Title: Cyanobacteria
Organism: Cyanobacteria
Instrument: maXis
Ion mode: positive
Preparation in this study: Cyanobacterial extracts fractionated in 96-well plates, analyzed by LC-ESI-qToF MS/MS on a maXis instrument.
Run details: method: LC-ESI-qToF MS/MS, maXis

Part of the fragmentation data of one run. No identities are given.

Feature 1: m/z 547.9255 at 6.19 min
mz:122.9757 int:7
mz:126.9702 int:7
mz:132.0387 int:7
mz:168.0143 int:11
mz:186.9470 int:7
mz:201.9943 int:70
mz:203.9917 int:100
mz:205.9877 int:29
mz:385.2298 int:10
mz:389.7180 int:8
mz:389.9336 int:12
mz:391.9301 int:14
mz:416.9290 int:8
mz:417.9255 int:84
mz:418.9314 int:17
mz:419.9232 int:69
mz:420.9260 int:14
mz:421.9212 int:35
mz:423.9209 int:7
mz:466.2473 int:9
mz:529.3601 int:14
mz:545.9628 int:20

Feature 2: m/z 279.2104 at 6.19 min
mz:54.8994 int:5
mz:121.0256 int:13
mz:133.1070 int:5
mz:135.0098 int:5
mz:136.9983 int:4
mz:140.0048 int:4
mz:147.1226 int:6
mz:149.0227 int:100
mz:150.0276 int:8
mz:151.1080 int:7
mz:165.1238 int:5
mz:167.0777 int:4
mz:168.0384 int:4
mz:175.1505 int:7
mz:179.1399 int:10
mz:180.9860 int:5
mz:185.1504 int:4
mz:190.1638 int:6
mz:193.1658 int:4
mz:205.0856 int:13
mz:257.0678 int:5
mz:263.2350 int:5

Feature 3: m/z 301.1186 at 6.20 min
mz:91.0584 int:100
mz:105.0701 int:51
mz:129.0676 int:50
mz:131.0851 int:84
mz:131.1105 int:54
mz:133.1023 int:53
mz:144.0879 int:57
mz:159.1149 int:78
mz:161.1358 int:85
mz:173.0999 int:54
mz:175.1479 int:85
mz:177.1247 int:55
mz:183.1115 int:53
mz:201.1241 int:67
mz:233.1570 int:51
mz:239.0953 int:57
mz:244.1207 int:56
mz:247.1673 int:91
mz:255.2112 int:57
mz:256.1795 int:49
mz:267.2033 int:65
mz:283.2010 int:73

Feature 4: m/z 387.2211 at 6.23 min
mz:107.0832 int:21
mz:131.0855 int:23
mz:164.0695 int:25
mz:177.0514 int:23
mz:197.1645 int:23
mz:239.1815 int:23
mz:242.0610 int:21
mz:248.0816 int:23
mz:249.8994 int:35
mz:250.1101 int:27
mz:255.2653 int:22
mz:258.1598 int:25
mz:266.0286 int:22
mz:275.1332 int:22
mz:275.1596 int:23
mz:309.1964 int:100
mz:310.2110 int:31
mz:329.1582 int:23
mz:343.2059 int:22
mz:371.2262 int:32
mz:371.2385 int:23
mz:385.2343 int:67

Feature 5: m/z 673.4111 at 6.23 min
mz:159.0748 int:6
mz:191.0681 int:36
mz:233.1126 int:6
mz:235.1321 int:12
mz:245.1540 int:7
mz:257.1095 int:27
mz:273.1407 int:10
mz:301.1384 int:7
mz:331.1212 int:7
mz:336.2202 int:7
mz:337.2323 int:52
mz:341.2044 int:13
mz:341.2331 int:8
mz:356.1693 int:6
mz:358.1670 int:11
mz:359.2159 int:100
mz:360.2215 int:14
mz:361.2311 int:26
mz:362.2321 int:6
mz:393.3003 int:8
mz:418.2095 int:7
mz:671.3965 int:11

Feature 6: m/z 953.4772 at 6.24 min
mz:223.0324 int:5
mz:239.0932 int:9
mz:257.1025 int:8
mz:287.1422 int:5
mz:289.1285 int:10
mz:359.1630 int:7
mz:366.2185 int:7
mz:372.1826 int:11
mz:389.2388 int:5
mz:408.2188 int:5
mz:424.2047 int:11
mz:440.2650 int:5
mz:478.2555 int:64
mz:479.2618 int:13
mz:480.2695 int:100
mz:481.2705 int:29
mz:482.2835 int:11
mz:496.2641 int:44
mz:497.2724 int:12
mz:499.5516 int:5
mz:535.3322 int:6
mz:595.3918 int:5

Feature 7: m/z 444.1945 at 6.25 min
mz:129.0681 int:42
mz:133.0976 int:48
mz:145.0639 int:52
mz:145.1007 int:45
mz:160.1204 int:75
mz:163.0745 int:68
mz:171.1160 int:45
mz:199.1152 int:61
mz:200.0927 int:52
mz:213.1260 int:100
mz:228.1799 int:42
mz:275.1100 int:50
mz:276.1306 int:53
mz:283.2085 int:45
mz:311.1934 int:44
mz:361.2324 int:45
mz:414.2251 int:56
mz:426.2764 int:45
mz:441.2832 int:75
mz:441.7658 int:83
mz:442.2702 int:47
mz:442.3008 int:88

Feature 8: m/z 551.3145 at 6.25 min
mz:127.0418 int:30
mz:132.9004 int:32
mz:137.0914 int:30
mz:156.0728 int:46
mz:209.9914 int:36
mz:222.9936 int:30
mz:228.1392 int:28
mz:235.1217 int:31
mz:246.1049 int:30
mz:252.1121 int:32
mz:329.1689 int:30
mz:370.2421 int:40
mz:388.2305 int:41
mz:390.2088 int:30
mz:408.2560 int:33
mz:421.9152 int:100
mz:423.9128 int:35
mz:431.9012 int:34
mz:448.4221 int:29
mz:549.1068 int:32
mz:549.2779 int:29
mz:549.3152 int:30

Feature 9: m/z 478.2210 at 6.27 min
mz:106.0257 int:26
mz:132.0806 int:19
mz:191.1039 int:25
mz:219.0875 int:100
mz:273.1322 int:42
mz:280.1225 int:22
mz:292.2388 int:19
mz:333.0502 int:21
mz:340.1846 int:30
mz:352.1915 int:25
mz:366.1985 int:29
mz:367.1975 int:25
mz:383.1952 int:25
mz:396.2211 int:41
mz:397.2270 int:20
mz:408.2136 int:85
mz:409.2150 int:39
mz:460.2928 int:21
mz:461.3600 int:50
mz:462.2618 int:99
mz:463.2631 int:70
mz:464.2646 int:29

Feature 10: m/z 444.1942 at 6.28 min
mz:108.0510 int:75
mz:147.0801 int:77
mz:151.0679 int:62
mz:171.1162 int:62
mz:174.0280 int:68
mz:185.1315 int:87
mz:187.0667 int:62
mz:188.0367 int:66
mz:195.1194 int:61
mz:204.1340 int:64
mz:213.1215 int:100
mz:214.1289 int:62
mz:217.1206 int:68
mz:220.0947 int:64
mz:223.1161 int:66
mz:241.1179 int:65
mz:244.1365 int:70
mz:265.1970 int:64
mz:281.2159 int:73
mz:299.1531 int:64
mz:343.2245 int:62
mz:442.2941 int:88

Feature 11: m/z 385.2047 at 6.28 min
mz:107.0318 int:36
mz:135.1370 int:31
mz:164.0683 int:32
mz:177.0501 int:100
mz:180.1145 int:38
mz:189.0120 int:34
mz:191.1186 int:32
mz:213.0835 int:39
mz:214.1231 int:30
mz:247.1613 int:35
mz:255.0589 int:38
mz:263.0839 int:34
mz:265.1931 int:31
mz:283.1978 int:39
mz:283.2648 int:36
mz:288.1580 int:30
mz:307.2214 int:38
mz:309.1971 int:44
mz:330.1952 int:46
mz:364.7046 int:47
mz:367.2335 int:40
mz:383.2164 int:73

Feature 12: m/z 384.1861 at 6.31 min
mz:107.0854 int:90
mz:121.9892 int:76
mz:133.1062 int:100
mz:135.0792 int:84
mz:157.1037 int:83
mz:177.0490 int:78
mz:177.0861 int:81
mz:189.1051 int:83
mz:197.0781 int:78
mz:207.1012 int:95
mz:219.1748 int:79
mz:229.0209 int:98
mz:242.1789 int:86
mz:254.1193 int:90
mz:272.1319 int:81
mz:274.1575 int:83
mz:281.1826 int:79
mz:293.1035 int:84
mz:299.1563 int:83
mz:304.2055 int:83
mz:309.2021 int:81
mz:342.6904 int:95
